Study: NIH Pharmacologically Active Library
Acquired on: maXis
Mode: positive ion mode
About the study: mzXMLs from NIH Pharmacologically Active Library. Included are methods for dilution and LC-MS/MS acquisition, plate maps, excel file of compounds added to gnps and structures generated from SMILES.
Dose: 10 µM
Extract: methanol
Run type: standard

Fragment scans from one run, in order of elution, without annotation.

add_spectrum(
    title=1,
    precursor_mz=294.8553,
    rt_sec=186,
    mz_values=np.array([99.041, 102.091, 103.111, 115.065, 123.116, 126.050, 139.168, 141.152, 143.090, 144.074, 145.049, 146.046, 156.102, 159.064, 160.066, 162.079, 169.096, 170.091, 176.150, 183.945, 190.943, 202.107, 203.110, 216.121, 229.130, 233.109, 246.753, 284.187]),
    intensity_values=np.array([24, 12, 14, 18, 37, 15, 11, 19, 37, 13, 38, 15, 19, 21, 19, 15, 15, 15, 12, 16, 16, 100, 20, 28, 12, 14, 15, 17])
)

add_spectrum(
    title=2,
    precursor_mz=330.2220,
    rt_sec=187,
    mz_values=np.array([45.999, 91.050, 98.101, 101.022, 105.002, 115.036, 115.058, 116.106, 116.139, 117.104, 117.119, 117.997, 123.115, 132.887, 142.122, 156.142, 160.828, 181.916, 185.081, 190.165, 202.109, 217.962, 226.876, 230.129, 234.031, 236.036, 254.041, 324.216]),
    intensity_values=np.array([15, 11, 11, 9, 10, 17, 8, 100, 13, 10, 10, 6, 22, 10, 12, 7, 4, 11, 10, 10, 10, 6, 15, 8, 6, 8, 11, 13])
)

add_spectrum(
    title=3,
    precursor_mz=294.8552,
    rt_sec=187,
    mz_values=np.array([83.094, 98.061, 98.917, 99.041, 102.090, 123.117, 124.118, 126.064, 126.090, 143.095, 145.024, 145.047, 146.050, 156.107, 159.065, 162.082, 166.124, 169.092, 170.100, 188.099, 202.107, 203.106, 209.092, 209.124, 217.123, 234.906, 235.180, 253.030]),
    intensity_values=np.array([34, 24, 25, 31, 49, 59, 31, 26, 34, 41, 27, 100, 38, 32, 44, 24, 31, 41, 25, 23, 95, 34, 27, 24, 24, 25, 27, 23])
)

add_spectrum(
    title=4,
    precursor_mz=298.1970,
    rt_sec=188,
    mz_values=np.array([95.090, 97.063, 99.040, 115.042, 123.112, 126.052, 145.050, 146.063, 159.065, 162.085, 166.016, 171.995, 178.049, 185.097, 202.113, 204.108, 214.034, 216.126, 222.995, 223.951, 246.130, 246.225]),
    intensity_values=np.array([33, 33, 57, 37, 65, 36, 70, 33, 23, 28, 19, 54, 58, 29, 36, 34, 30, 100, 26, 31, 36, 16])
)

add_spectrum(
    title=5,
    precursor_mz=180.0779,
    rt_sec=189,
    mz_values=np.array([73.970, 117.057, 136.007, 137.082, 138.020, 141.020, 152.058, 155.067, 164.067, 178.070, 180.079]),
    intensity_values=np.array([20, 37, 36, 30, 7, 33, 37, 32, 33, 33, 100])
)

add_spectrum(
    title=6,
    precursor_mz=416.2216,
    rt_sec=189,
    mz_values=np.array([94.076, 99.045, 102.090, 111.046, 113.115, 115.039, 121.101, 123.119, 145.052, 157.054, 159.064, 163.146, 174.908, 191.059, 192.984, 202.099, 204.049, 210.828, 216.121, 217.126, 218.127, 228.137, 242.141, 262.025, 272.101, 300.207, 323.221, 360.154]),
    intensity_values=np.array([13, 13, 12, 15, 16, 14, 11, 15, 24, 10, 51, 12, 12, 13, 11, 13, 13, 15, 100, 12, 10, 11, 12, 14, 12, 11, 11, 11])
)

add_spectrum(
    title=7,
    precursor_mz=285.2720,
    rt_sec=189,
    mz_values=np.array([93.069, 99.049, 102.087, 111.950, 123.114, 145.050, 156.093, 157.154, 159.043, 159.968, 168.994, 170.072, 170.090, 184.107, 189.001, 198.969, 202.104, 203.109, 209.112, 211.146, 212.972, 228.122, 229.776, 240.083, 242.139, 246.948, 258.087, 266.172]),
    intensity_values=np.array([44, 71, 49, 43, 100, 76, 38, 57, 17, 30, 39, 23, 38, 64, 62, 63, 47, 52, 47, 53, 41, 47, 23, 47, 59, 36, 49, 38])
)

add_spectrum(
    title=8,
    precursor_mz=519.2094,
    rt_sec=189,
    mz_values=np.array([175.836, 209.954, 220.973, 237.862, 253.921, 256.921, 268.150, 271.103, 271.189, 272.108, 287.947, 329.011, 337.049, 342.078, 359.840, 392.850, 395.470, 414.770, 454.971, 486.171, 517.201]),
    intensity_values=np.array([36, 32, 35, 25, 32, 30, 26, 100, 53, 40, 18, 38, 32, 43, 41, 36, 45, 24, 28, 31, 19])
)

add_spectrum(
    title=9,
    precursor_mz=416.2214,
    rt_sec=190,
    mz_values=np.array([68.933, 84.011, 84.966, 99.045, 102.087, 103.093, 115.035, 123.115, 126.052, 144.062, 145.026, 145.047, 156.103, 159.066, 161.073, 184.102, 202.102, 203.109, 216.121, 217.108, 217.129, 219.956, 242.131, 242.154, 248.072, 311.358, 357.868, 375.865]),
    intensity_values=np.array([13, 11, 12, 14, 12, 11, 37, 20, 12, 11, 12, 14, 24, 64, 11, 12, 47, 22, 100, 20, 21, 13, 23, 11, 12, 12, 12, 14])
)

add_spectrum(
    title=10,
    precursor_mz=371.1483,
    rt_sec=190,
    mz_values=np.array([98.087, 113.107, 114.102, 114.119, 150.018, 152.039, 159.066, 190.861, 203.114, 229.026, 229.045, 230.032, 268.975, 276.942, 278.993, 302.204, 314.097, 324.661, 329.192, 330.906, 341.261, 368.894]),
    intensity_values=np.array([42, 63, 49, 44, 44, 53, 48, 40, 44, 53, 100, 26, 38, 49, 31, 44, 52, 40, 13, 28, 24, 38])
)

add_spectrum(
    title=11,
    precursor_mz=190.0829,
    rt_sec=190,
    mz_values=np.array([102.101, 104.053, 118.075, 129.056, 130.069, 133.082, 134.942, 146.054, 147.010, 147.066, 149.991, 152.977, 158.058, 161.038, 175.062]),
    intensity_values=np.array([37, 44, 40, 37, 100, 37, 40, 43, 36, 21, 43, 52, 42, 26, 41])
)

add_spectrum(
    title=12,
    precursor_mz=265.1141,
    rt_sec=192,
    mz_values=np.array([66.997, 92.023, 102.088, 116.106, 118.067, 123.111, 134.025, 135.032, 139.110, 143.003, 145.043, 146.061, 151.916, 158.062, 162.078, 163.022, 163.063, 163.080, 166.085, 167.007, 174.056, 176.036, 178.048, 179.054, 191.057, 205.092, 206.082, 245.904]),
    intensity_values=np.array([13, 16, 25, 21, 14, 21, 14, 34, 16, 15, 26, 52, 16, 15, 13, 27, 13, 14, 21, 13, 24, 25, 100, 21, 20, 16, 30, 16])
)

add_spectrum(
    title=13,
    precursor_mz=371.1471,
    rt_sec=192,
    mz_values=np.array([49.924, 63.996, 85.056, 98.067, 98.084, 99.043, 113.107, 113.125, 114.119, 126.061, 132.078, 169.846, 174.897, 186.035, 188.960, 202.106, 241.142, 243.059, 246.129, 252.825, 261.123, 263.037, 274.085, 282.054, 287.083, 312.026, 330.866, 371.148]),
    intensity_values=np.array([23, 27, 22, 19, 38, 18, 100, 13, 15, 21, 23, 21, 20, 21, 20, 24, 24, 16, 20, 35, 21, 17, 29, 25, 29, 27, 19, 60])
)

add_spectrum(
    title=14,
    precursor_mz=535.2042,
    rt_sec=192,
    mz_values=np.array([114.002, 116.106, 143.070, 155.000, 195.979, 206.104, 208.988, 211.777, 232.930, 243.022, 271.094, 271.124, 272.768, 284.177, 287.016, 287.097, 287.758, 288.107, 289.080, 289.191, 338.882, 344.896, 378.807, 385.261, 391.959, 447.138, 513.897, 533.188]),
    intensity_values=np.array([27, 33, 30, 34, 34, 36, 40, 41, 20, 56, 30, 36, 33, 20, 54, 100, 27, 65, 35, 25, 30, 34, 38, 36, 43, 34, 31, 65])
)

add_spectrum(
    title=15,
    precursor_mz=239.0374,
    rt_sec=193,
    mz_values=np.array([121.036, 121.884, 121.902, 122.012, 122.036, 132.007, 134.939, 139.009, 149.032, 164.042, 168.040, 173.927, 179.076, 180.071, 184.110, 197.120, 198.130]),
    intensity_values=np.array([100, 27, 48, 45, 47, 34, 26, 54, 62, 18, 37, 47, 31, 41, 37, 35, 42])
)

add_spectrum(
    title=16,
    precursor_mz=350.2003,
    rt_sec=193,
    mz_values=np.array([71.881, 96.047, 99.045, 101.020, 102.059, 103.090, 111.100, 115.016, 115.033, 123.116, 124.118, 130.170, 143.065, 143.091, 145.048, 156.070, 156.095, 159.063, 176.113, 202.105, 203.110, 216.122, 239.085, 245.146, 253.034, 285.167, 308.237, 324.209]),
    intensity_values=np.array([10, 12, 15, 13, 12, 10, 11, 10, 13, 19, 11, 13, 15, 44, 34, 14, 12, 24, 12, 100, 11, 46, 12, 10, 11, 12, 13, 10])
)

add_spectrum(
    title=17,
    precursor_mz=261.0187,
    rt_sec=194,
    mz_values=np.array([69.986, 99.045, 102.083, 105.040, 113.020, 126.072, 127.990, 134.071, 141.022, 145.048, 145.064, 148.062, 155.067, 159.028, 159.062, 161.996, 175.060, 186.051, 197.990, 202.089, 204.068, 220.030, 231.029, 244.846]),
    intensity_values=np.array([39, 29, 27, 32, 53, 18, 19, 40, 40, 50, 63, 11, 42, 42, 100, 26, 61, 45, 44, 34, 35, 43, 35, 40])
)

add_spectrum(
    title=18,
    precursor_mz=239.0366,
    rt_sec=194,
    mz_values=np.array([94.016, 96.032, 100.020, 111.029, 114.129, 116.008, 121.050, 122.008, 138.983, 149.013, 149.037, 163.029, 164.062, 168.036, 178.982, 182.103, 212.000]),
    intensity_values=np.array([26, 24, 29, 27, 31, 29, 33, 100, 34, 25, 28, 18, 28, 34, 23, 26, 29])
)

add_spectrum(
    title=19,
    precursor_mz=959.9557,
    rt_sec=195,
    mz_values=np.array([129.862, 151.945, 162.080, 234.863, 261.027, 282.839, 283.001, 284.007, 285.009, 322.902, 354.746, 356.995, 428.852, 479.571, 498.523, 503.821, 561.039, 590.742, 592.267, 616.190, 619.386, 627.976, 629.833, 707.799, 769.679, 825.969, 840.852, 843.983]),
    intensity_values=np.array([39, 23, 39, 26, 29, 30, 100, 33, 29, 24, 26, 21, 19, 34, 29, 33, 22, 20, 25, 36, 29, 27, 17, 21, 24, 21, 26, 33])
)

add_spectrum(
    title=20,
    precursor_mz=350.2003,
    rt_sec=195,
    mz_values=np.array([99.044, 102.088, 123.112, 131.895, 143.098, 145.043, 145.064, 159.046, 162.075, 185.959, 186.041, 186.897, 194.000, 194.916, 202.106, 239.073, 240.086, 242.129, 256.879, 266.997, 284.177, 328.098, 341.989, 348.216]),
    intensity_values=np.array([28, 52, 82, 37, 32, 36, 46, 28, 38, 29, 28, 48, 31, 16, 100, 21, 37, 42, 39, 36, 40, 28, 26, 38])
)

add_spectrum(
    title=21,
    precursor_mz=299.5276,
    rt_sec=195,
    mz_values=np.array([95.080, 99.043, 101.030, 102.088, 115.037, 116.103, 123.114, 124.122, 142.121, 145.049, 146.049, 147.829, 153.019, 156.090, 159.059, 160.071, 172.121, 176.089, 184.110, 200.144, 202.111, 203.100, 203.118, 216.119, 225.137, 227.086, 228.128, 242.126]),
    intensity_values=np.array([20, 28, 18, 43, 14, 73, 73, 16, 13, 100, 13, 18, 24, 19, 34, 21, 20, 16, 19, 23, 54, 23, 21, 20, 16, 21, 16, 14])
)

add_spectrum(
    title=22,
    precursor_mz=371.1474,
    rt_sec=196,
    mz_values=np.array([78.109, 98.082, 99.048, 99.063, 102.095, 111.044, 111.094, 113.106, 114.115, 115.045, 123.115, 159.063, 172.955, 186.039, 188.965, 189.047, 212.003, 213.048, 229.043, 231.055, 239.073, 243.055, 246.932, 257.080, 271.053, 272.068, 284.878, 285.010]),
    intensity_values=np.array([10, 24, 26, 18, 10, 11, 17, 100, 17, 19, 11, 17, 19, 12, 16, 16, 20, 19, 35, 17, 13, 19, 14, 14, 14, 11, 12, 14])
)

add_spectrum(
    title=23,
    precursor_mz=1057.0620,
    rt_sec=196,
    mz_values=np.array([136.070, 137.075, 200.141, 273.742, 284.177, 329.242, 355.046, 607.717, 609.706, 618.971, 693.815, 736.867, 750.687, 798.769, 803.879, 824.009, 836.379, 847.966, 867.084, 879.784, 937.610, 941.234, 943.959, 944.007, 944.930, 944.975, 945.020, 945.985]),
    intensity_values=np.array([46, 32, 33, 31, 42, 33, 36, 26, 52, 36, 28, 26, 23, 32, 32, 26, 33, 34, 31, 34, 37, 38, 50, 100, 26, 27, 31, 32])
)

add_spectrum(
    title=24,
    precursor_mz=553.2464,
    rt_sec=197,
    mz_values=np.array([105.018, 128.920, 173.969, 174.960, 174.987, 175.016, 184.986, 199.000, 199.988, 209.981, 223.001, 223.997, 226.971, 236.974, 244.000, 294.066, 308.098, 326.054, 326.103, 327.081, 328.104, 337.119, 350.108, 375.102, 377.109, 452.114, 545.204, 545.985]),
    intensity_values=np.array([34, 39, 31, 32, 34, 30, 28, 30, 36, 32, 34, 52, 36, 32, 47, 32, 86, 30, 100, 29, 55, 32, 34, 42, 34, 32, 30, 30])
)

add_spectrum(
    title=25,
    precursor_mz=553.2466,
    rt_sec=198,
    mz_values=np.array([184.985, 186.987, 199.985, 209.984, 223.996, 224.982, 225.993, 226.990, 234.976, 242.008, 242.042, 242.999, 244.038, 275.991, 282.080, 285.695, 308.089, 309.099, 310.080, 326.104, 328.019, 328.103, 334.933, 375.112, 391.214, 481.499, 511.241, 512.242]),
    intensity_values=np.array([28, 27, 26, 58, 35, 53, 47, 26, 33, 94, 32, 32, 29, 26, 28, 28, 63, 28, 31, 100, 29, 62, 31, 52, 32, 26, 47, 28])
)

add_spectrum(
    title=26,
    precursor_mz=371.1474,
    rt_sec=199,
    mz_values=np.array([57.010, 97.073, 98.086, 99.095, 101.106, 112.889, 113.107, 114.113, 157.074, 169.996, 185.066, 187.101, 194.080, 201.052, 212.012, 215.039, 229.037, 243.050, 245.040, 271.055, 271.156, 294.273, 294.772, 299.900, 314.085, 328.105, 356.141, 371.151]),
    intensity_values=np.array([6, 7, 7, 7, 7, 6, 100, 17, 8, 6, 6, 6, 15, 10, 7, 7, 12, 8, 6, 11, 6, 6, 6, 7, 11, 6, 7, 44])
)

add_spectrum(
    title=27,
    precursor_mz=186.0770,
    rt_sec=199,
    mz_values=np.array([61.065, 92.994, 93.011, 94.024, 97.011, 98.010, 98.960, 99.008, 105.048, 113.102, 118.901, 118.961, 119.063, 131.055, 133.043, 139.970, 140.058, 143.053, 143.072, 156.172, 168.066, 169.075, 171.015, 171.078, 173.028, 184.018]),
    intensity_values=np.array([69, 31, 69, 53, 100, 42, 39, 61, 34, 32, 44, 39, 28, 38, 47, 41, 58, 45, 43, 68, 41, 92, 48, 35, 35, 33])
)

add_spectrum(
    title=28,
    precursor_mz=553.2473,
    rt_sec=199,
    mz_values=np.array([95.012, 120.056, 132.981, 149.013, 157.129, 174.992, 211.984, 214.220, 217.099, 223.998, 224.985, 226.988, 239.066, 242.007, 258.041, 308.093, 311.101, 320.047, 324.381, 326.102, 327.109, 328.102, 336.089, 375.108, 404.143, 459.222, 529.892, 531.304]),
    intensity_values=np.array([22, 31, 22, 20, 19, 18, 22, 27, 20, 53, 22, 24, 19, 50, 23, 46, 19, 19, 20, 100, 28, 41, 47, 21, 20, 23, 20, 20])
)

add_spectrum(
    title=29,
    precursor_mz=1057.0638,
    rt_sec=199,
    mz_values=np.array([136.071, 177.012, 242.086, 268.152, 347.143, 393.114, 395.161, 453.210, 556.724, 556.893, 565.025, 575.697, 590.998, 626.953, 655.932, 675.845, 691.782, 731.893, 736.774, 779.928, 786.780, 846.916, 859.562, 869.634, 891.374, 944.009, 944.053, 946.014]),
    intensity_values=np.array([100, 22, 48, 54, 36, 46, 30, 34, 42, 21, 33, 33, 18, 28, 33, 33, 26, 41, 31, 31, 27, 21, 27, 30, 25, 91, 30, 29])
)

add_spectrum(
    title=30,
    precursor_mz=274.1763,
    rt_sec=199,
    mz_values=np.array([123.122, 161.063, 163.115, 167.958, 171.109, 184.107, 185.126, 186.927, 197.995, 198.924, 200.093, 213.926, 214.127, 216.941, 227.089, 234.945, 246.128, 256.171, 256.254, 274.176]),
    intensity_values=np.array([34, 38, 29, 25, 32, 36, 28, 24, 30, 18, 28, 30, 25, 12, 22, 30, 12, 38, 24, 100])
)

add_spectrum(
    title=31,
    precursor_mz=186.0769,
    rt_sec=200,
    mz_values=np.array([97.011, 97.029, 98.014, 98.083, 101.110, 105.030, 106.026, 115.053, 133.037, 140.048, 148.064, 154.082, 155.075, 157.064, 163.044, 166.064, 168.066, 169.075, 172.055, 173.012, 174.058, 176.044, 176.980, 182.066, 184.021]),
    intensity_values=np.array([100, 22, 34, 36, 29, 31, 22, 33, 38, 58, 37, 24, 25, 24, 23, 21, 41, 91, 22, 27, 21, 21, 23, 26, 33])
)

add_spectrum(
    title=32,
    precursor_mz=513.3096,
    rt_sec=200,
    mz_values=np.array([99.897, 100.068, 123.111, 124.122, 140.958, 156.070, 169.017, 175.978, 199.952, 205.909, 246.160, 246.903, 267.150, 268.151, 269.154, 270.157, 287.164, 301.999, 337.860, 341.249, 352.081, 361.128, 368.274, 371.160, 405.130, 406.321, 410.908, 463.741]),
    intensity_values=np.array([22, 24, 24, 21, 24, 15, 18, 23, 23, 24, 16, 27, 21, 100, 15, 23, 24, 23, 17, 18, 23, 20, 24, 23, 19, 42, 20, 22])
)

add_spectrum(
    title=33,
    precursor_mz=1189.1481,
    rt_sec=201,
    mz_values=np.array([133.977, 136.033, 156.944, 166.162, 232.912, 267.823, 268.150, 269.142, 270.154, 287.171, 299.194, 368.989, 371.152, 389.185, 393.125, 394.119, 494.903, 510.509, 531.203, 619.109, 650.753, 888.032, 943.903, 943.981, 944.966, 987.613, 1115.879, 1186.770]),
    intensity_values=np.array([29, 25, 25, 32, 26, 21, 100, 29, 29, 20, 28, 20, 22, 23, 29, 26, 20, 24, 24, 29, 23, 25, 25, 42, 31, 20, 23, 21])
)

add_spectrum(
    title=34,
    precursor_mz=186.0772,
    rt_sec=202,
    mz_values=np.array([87.953, 90.039, 92.046, 97.010, 101.107, 109.097, 112.020, 113.106, 117.057, 124.969, 125.007, 132.044, 137.994, 140.052, 142.065, 142.989, 143.059, 145.037, 152.953, 156.068, 157.041, 168.070, 169.074, 171.058, 179.059, 180.064, 181.065]),
    intensity_values=np.array([18, 20, 26, 100, 28, 19, 23, 24, 18, 21, 19, 17, 24, 59, 35, 18, 85, 23, 20, 19, 18, 21, 48, 19, 26, 28, 30])
)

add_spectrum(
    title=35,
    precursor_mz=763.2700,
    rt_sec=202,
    mz_values=np.array([69.936, 163.085, 164.084, 182.020, 265.033, 282.843, 311.762, 333.652, 339.043, 366.306, 371.183, 391.941, 393.134, 394.135, 394.179, 395.133, 396.135, 411.143, 411.170, 413.154, 464.831, 516.856, 518.341, 543.847, 552.866, 584.763, 617.778, 714.912]),
    intensity_values=np.array([5, 5, 6, 4, 6, 4, 5, 4, 4, 6, 4, 4, 100, 17, 12, 8, 6, 4, 7, 4, 6, 4, 4, 5, 4, 5, 4, 4])
)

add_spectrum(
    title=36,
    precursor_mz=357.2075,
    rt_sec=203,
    mz_values=np.array([53.082, 70.103, 97.129, 99.044, 100.046, 102.095, 109.891, 110.098, 115.038, 123.119, 128.108, 140.138, 143.093, 145.051, 151.004, 159.061, 185.108, 202.106, 216.123, 217.124, 218.127, 227.146, 228.126, 228.212, 242.139, 250.156, 292.164, 324.221]),
    intensity_values=np.array([22, 20, 21, 38, 21, 23, 19, 21, 62, 22, 26, 25, 58, 32, 19, 77, 19, 100, 93, 24, 44, 23, 21, 21, 20, 26, 22, 22])
)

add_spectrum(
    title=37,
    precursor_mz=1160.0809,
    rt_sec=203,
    mz_values=np.array([51.032, 185.005, 198.127, 216.118, 218.771, 223.947, 226.882, 238.080, 239.085, 239.131, 240.088, 241.061, 241.091, 242.070, 263.961, 330.258, 605.903, 663.863, 672.698, 719.667, 724.524, 833.331, 916.592, 922.000, 926.926, 944.026, 987.476, 998.603]),
    intensity_values=np.array([9, 11, 6, 8, 6, 10, 9, 7, 100, 9, 27, 9, 7, 9, 6, 11, 10, 7, 9, 6, 7, 9, 7, 9, 6, 6, 6, 6])
)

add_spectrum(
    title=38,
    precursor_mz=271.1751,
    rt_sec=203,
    mz_values=np.array([51.943, 121.072, 131.167, 136.023, 145.016, 145.050, 146.073, 148.967, 148.991, 156.083, 183.093, 183.115, 184.110, 186.114, 196.115, 198.123, 199.126, 202.106, 226.172, 234.948]),
    intensity_values=np.array([42, 49, 48, 62, 51, 80, 43, 36, 33, 57, 67, 37, 86, 14, 34, 100, 39, 49, 11, 38])
)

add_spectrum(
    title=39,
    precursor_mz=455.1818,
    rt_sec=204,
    mz_values=np.array([114.112, 123.007, 128.058, 156.107, 166.144, 168.102, 182.050, 185.104, 191.100, 211.010, 222.882, 239.088, 240.088, 284.103, 284.848, 298.206, 322.237, 343.891, 347.395, 352.130, 355.008, 415.281, 427.110]),
    intensity_values=np.array([9, 12, 11, 4, 9, 10, 13, 13, 13, 14, 8, 100, 15, 8, 8, 11, 11, 7, 3, 10, 6, 8, 8])
)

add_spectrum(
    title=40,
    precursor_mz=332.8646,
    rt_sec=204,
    mz_values=np.array([99.043, 102.089, 114.091, 115.038, 123.118, 124.116, 140.147, 142.891, 145.048, 146.051, 159.073, 160.072, 166.052, 179.961, 180.945, 185.051, 185.116, 202.108, 216.121, 217.026, 221.130, 223.105, 227.138, 250.151, 287.947, 314.834, 318.052]),
    intensity_values=np.array([40, 37, 27, 100, 46, 29, 42, 29, 40, 32, 27, 29, 46, 34, 25, 36, 37, 78, 64, 11, 35, 32, 38, 49, 16, 10, 28])
)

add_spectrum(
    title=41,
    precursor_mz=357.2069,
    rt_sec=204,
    mz_values=np.array([56.049, 59.997, 68.052, 84.011, 99.035, 102.090, 115.040, 121.093, 126.055, 127.062, 127.835, 143.090, 145.079, 159.063, 171.067, 202.105, 203.104, 212.145, 216.123, 227.132, 228.140, 237.080, 245.158, 256.869, 256.991, 270.167, 327.230, 341.220]),
    intensity_values=np.array([20, 26, 22, 19, 20, 52, 18, 19, 18, 20, 17, 69, 24, 67, 17, 30, 17, 17, 100, 18, 17, 20, 17, 23, 21, 20, 20, 23])
)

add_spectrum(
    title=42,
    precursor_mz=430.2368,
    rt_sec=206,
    mz_values=np.array([63.000, 95.907, 99.044, 100.040, 102.088, 113.066, 115.038, 115.065, 122.099, 123.116, 126.050, 127.038, 148.928, 158.083, 159.063, 160.070, 160.906, 161.060, 167.811, 176.092, 188.028, 200.950, 216.042, 216.122, 217.125, 218.131, 242.136, 243.139]),
    intensity_values=np.array([4, 5, 34, 4, 16, 5, 52, 5, 4, 21, 5, 4, 4, 4, 42, 8, 4, 4, 4, 4, 5, 5, 4, 100, 16, 7, 10, 9])
)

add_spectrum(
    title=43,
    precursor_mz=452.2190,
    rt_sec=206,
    mz_values=np.array([95.071, 101.946, 110.098, 123.114, 123.131, 166.159, 197.045, 213.987, 217.989, 228.074, 257.198, 297.173, 298.198, 299.225, 300.041, 300.863, 313.205, 331.202, 335.006, 341.132, 341.246, 355.245, 358.030, 369.368, 370.080, 416.860, 430.870]),
    intensity_values=np.array([52, 43, 44, 100, 66, 51, 19, 42, 20, 62, 15, 49, 98, 54, 37, 30, 32, 27, 15, 30, 33, 48, 32, 52, 36, 33, 26])
)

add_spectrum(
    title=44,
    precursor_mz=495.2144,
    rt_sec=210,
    mz_values=np.array([66.914, 188.083, 239.100, 278.857, 307.953, 312.870, 325.209, 333.103, 341.842, 342.244, 343.422, 347.091, 348.109, 362.126, 363.117, 377.139, 385.230, 393.157, 394.469, 412.135, 418.178, 419.184, 420.170, 425.212, 436.178, 452.279, 466.141, 493.262]),
    intensity_values=np.array([33, 43, 31, 30, 43, 23, 31, 39, 22, 26, 48, 22, 100, 63, 23, 42, 24, 26, 30, 26, 29, 23, 38, 39, 46, 24, 31, 24])
)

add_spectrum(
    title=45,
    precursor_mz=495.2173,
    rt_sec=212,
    mz_values=np.array([161.070, 176.079, 177.070, 178.801, 186.978, 188.071, 189.073, 208.916, 240.025, 247.101, 248.103, 312.983, 314.096, 316.843, 337.112, 346.092, 350.118, 359.145, 360.100, 361.127, 362.124, 363.122, 365.135, 377.149, 377.932, 378.142, 436.187, 478.210]),
    intensity_values=np.array([30, 40, 44, 31, 29, 50, 32, 38, 32, 29, 45, 31, 29, 31, 31, 34, 51, 38, 31, 60, 70, 44, 29, 100, 31, 40, 52, 32])
)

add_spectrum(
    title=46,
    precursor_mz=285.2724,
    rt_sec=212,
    mz_values=np.array([102.085, 115.101, 129.074, 132.005, 156.976, 161.999, 183.077, 183.103, 184.048, 184.109, 185.120, 185.921, 186.108, 189.850, 197.119, 198.127, 210.049, 210.121, 210.141, 211.137, 212.145, 213.152, 226.118, 226.160, 227.125, 236.877, 240.172, 248.056]),
    intensity_values=np.array([30, 25, 38, 22, 21, 29, 29, 31, 27, 49, 100, 21, 26, 23, 45, 65, 32, 21, 25, 26, 41, 30, 23, 32, 27, 24, 44, 22])
)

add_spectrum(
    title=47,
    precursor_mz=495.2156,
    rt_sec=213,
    mz_values=np.array([72.016, 160.076, 172.040, 176.070, 187.090, 189.151, 190.081, 198.887, 211.129, 245.869, 247.087, 247.112, 253.087, 253.109, 324.126, 325.184, 331.107, 335.100, 341.235, 362.056, 362.129, 363.128, 377.148, 379.140, 392.156, 434.173, 436.189, 437.181]),
    intensity_values=np.array([26, 31, 28, 37, 26, 25, 27, 24, 34, 25, 24, 31, 30, 24, 33, 26, 34, 56, 28, 31, 27, 31, 100, 27, 31, 26, 45, 26])
)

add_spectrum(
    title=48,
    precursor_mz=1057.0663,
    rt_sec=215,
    mz_values=np.array([50.071, 136.073, 181.023, 242.070, 286.278, 538.467, 559.174, 601.892, 614.759, 656.076, 658.780, 722.645, 728.677, 729.171, 732.825, 766.728, 786.776, 812.758, 830.581, 838.666, 900.681, 944.002, 944.589, 944.968, 945.043, 945.957, 946.015, 958.255]),
    intensity_values=np.array([27, 31, 24, 32, 4, 32, 20, 19, 31, 19, 16, 30, 32, 15, 27, 36, 18, 31, 23, 24, 28, 100, 10, 48, 31, 29, 34, 15])
)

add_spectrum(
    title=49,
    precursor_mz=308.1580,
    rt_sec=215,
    mz_values=np.array([53.962, 67.043, 95.061, 101.020, 120.057, 121.075, 122.089, 129.023, 145.048, 146.067, 154.018, 156.013, 157.053, 158.053, 159.050, 160.057, 161.045, 161.068, 165.063, 181.900, 182.047, 183.050, 184.046, 194.974, 207.043, 208.048, 209.036, 224.068]),
    intensity_values=np.array([6, 6, 5, 6, 14, 14, 6, 9, 17, 14, 12, 10, 61, 9, 10, 5, 5, 6, 5, 6, 100, 10, 39, 5, 33, 9, 13, 7])
)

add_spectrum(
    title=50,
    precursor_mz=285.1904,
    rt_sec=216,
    mz_values=np.array([144.086, 154.060, 157.913, 158.103, 169.079, 172.158, 174.080, 183.105, 184.107, 185.119, 186.121, 187.131, 196.110, 197.124, 198.122, 199.130, 209.763, 210.130, 212.140, 213.147, 216.171, 216.941, 217.948, 226.159, 240.172, 242.123, 253.164, 268.168]),
    intensity_values=np.array([37, 32, 21, 26, 28, 27, 34, 32, 100, 38, 32, 35, 25, 39, 89, 59, 51, 24, 75, 23, 30, 35, 40, 24, 60, 22, 27, 30])
)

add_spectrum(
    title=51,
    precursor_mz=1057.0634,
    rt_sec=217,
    mz_values=np.array([108.065, 136.075, 181.082, 182.932, 290.910, 363.011, 432.848, 505.999, 597.374, 667.139, 803.602, 809.787, 818.869, 832.998, 848.569, 869.835, 873.207, 886.337, 890.924, 933.367, 936.550, 943.982, 944.210, 944.977, 945.026, 945.942, 949.048, 952.589]),
    intensity_values=np.array([31, 48, 23, 32, 31, 40, 23, 28, 28, 28, 20, 35, 26, 23, 22, 26, 42, 31, 28, 29, 28, 100, 23, 48, 48, 22, 32, 31])
)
